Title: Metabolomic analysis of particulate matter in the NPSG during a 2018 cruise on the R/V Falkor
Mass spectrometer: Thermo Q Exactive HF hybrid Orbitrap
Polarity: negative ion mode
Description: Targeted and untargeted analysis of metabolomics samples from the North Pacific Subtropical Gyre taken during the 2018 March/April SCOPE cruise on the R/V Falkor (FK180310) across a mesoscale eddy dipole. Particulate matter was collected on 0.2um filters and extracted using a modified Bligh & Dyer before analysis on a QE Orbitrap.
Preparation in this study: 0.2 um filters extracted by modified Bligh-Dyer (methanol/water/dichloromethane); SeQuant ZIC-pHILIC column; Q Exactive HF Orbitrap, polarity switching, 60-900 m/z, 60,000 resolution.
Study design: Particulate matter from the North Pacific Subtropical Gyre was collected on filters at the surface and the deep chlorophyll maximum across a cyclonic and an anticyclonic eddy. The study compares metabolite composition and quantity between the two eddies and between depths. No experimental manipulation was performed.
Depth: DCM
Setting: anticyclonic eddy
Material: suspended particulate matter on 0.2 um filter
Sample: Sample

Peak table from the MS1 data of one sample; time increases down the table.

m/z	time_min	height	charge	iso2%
115.075	10.53	3.8e5	-	-
127.039	10.53	2.8e5	-	-
201.113	10.53	1.1e5	-	-
61.006	10.53	1.0e5	-	-
134.981	10.55	7.1e5	-	-
221.066	10.55	1.4e5	-	-
61.017	10.56	2.5e5	-	-
207.953	10.56	8.8e4	-	-
157.997	10.58	8.1e4	-	-
193.973	10.58	7.8e4	-	-
73.028	10.59	4.2e5	-	-
150.959	10.59	1.8e5	-	-
213.149	10.59	1.7e5	-	-
227.324	10.59	1.6e5	-	-
217.108	10.61	1.3e5	-	-
237.124	10.61	9.2e4	-	-
76.969	10.62	5.9e5	-	-
129.018	10.62	5.3e5	-	-
94.913	10.62	1.4e5	-	-
114.018	10.62	1.4e5	-	-
152.034	10.62	1.1e5	-	-
90.009	10.62	8.9e4	-	-
185.118	10.62	7.2e4	-	-
96.976	10.64	2.0e5	-	-
208.949	10.64	8.0e4	-	-
60.869	10.65	5.8e5	-	-
60.967	10.65	5.5e5	-	-
134.960	10.65	3.1e5	-	-
172.957	10.65	2.7e5	-	-
63.999	10.65	1.2e5	-	-
136.076	10.65	1.1e5	-	-
61.017	10.67	4.9e5	-	-
125.899	10.67	2.6e5	-	-
61.036	10.67	1.6e5	-	-
60.974	10.67	1.4e5	-	-
149.962	10.67	1.3e5	-	-
259.119	10.68	2.5e5	-	-
352.045	10.68	9.4e4	-	-
85.028	10.70	3.3e5	-	-
103.039	10.70	1.7e5	-	-
125.060	10.71	1.0e5	-	-
171.067	10.73	4.8e5	-	-
120.056	10.73	4.6e5	-	-
92.024	10.73	4.4e5	-	-
189.077	10.73	2.8e5	-	-
171.102	10.73	1.6e5	-	-
227.319	10.73	1.4e5	-	-
155.070	10.73	1.3e5	-	-
138.066	10.73	1.2e5	-	-
116.024	10.73	1.0e5	-	-
60.980	10.74	1.4e5	-	-
152.970	10.74	9.9e4	-	-
160.979	10.74	7.5e4	-	-
96.911	10.76	1.3e5	-	-
101.034	10.76	1.2e5	-	-
83.993	10.76	1.1e5	-	-
61.009	10.77	1.5e5	-	-
60.869	10.79	5.8e5	-	-
186.025	10.79	3.3e5	-	-
201.113	10.79	1.0e5	-	-
317.055	10.80	3.3e5	-	-
102.055	10.80	2.8e5	-	-
185.154	10.80	1.0e5	-	-
271.119	10.80	8.4e4	-	-
128.034	10.82	3.0e5	-	-
277.129	10.82	2.6e5	-	-
189.040	10.83	2.7e5	-	-
111.055	10.83	1.1e5	-	-
71.013	10.85	1.3e5	-	-
61.017	10.88	4.5e5	-	-
155.999	10.88	2.8e5	-	-
560.876	10.88	1.1e5	-	-
208.950	10.88	9.9e4	-	-
273.098	10.88	9.5e4	-	-
121.051	10.91	5.1e5	-	-
118.040	10.91	5.0e5	-	-
130.040	10.91	4.5e5	-	-
157.051	10.91	4.2e5	-	-
120.056	10.91	3.6e5	-	-
157.123	10.91	3.3e5	-	-
133.051	10.91	3.0e5	-	-
122.035	10.91	2.9e5	-	-
186.078	10.91	2.5e5	-	-
147.067	10.91	2.2e5	-	-
90.009	10.91	1.8e5	-	-
198.078	10.91	1.6e5	-	-
146.071	10.91	1.6e5	-	-
172.062	10.91	1.5e5	-	-
80.011	10.91	1.5e5	-	-
121.040	10.91	1.4e5	-	-
60.978	10.92	1.2e5	-	-
96.056	10.92	1.1e5	-	-
112.998	10.92	9.3e4	-	-
317.161	10.92	8.6e4	-	-
61.004	10.94	1.7e5	-	-
155.070	10.94	1.2e5	-	-
173.045	10.96	7.0e5	-	-
60.869	10.96	6.2e5	-	-
389.126	10.96	2.2e5	-	-
177.077	10.96	1.9e5	-	-
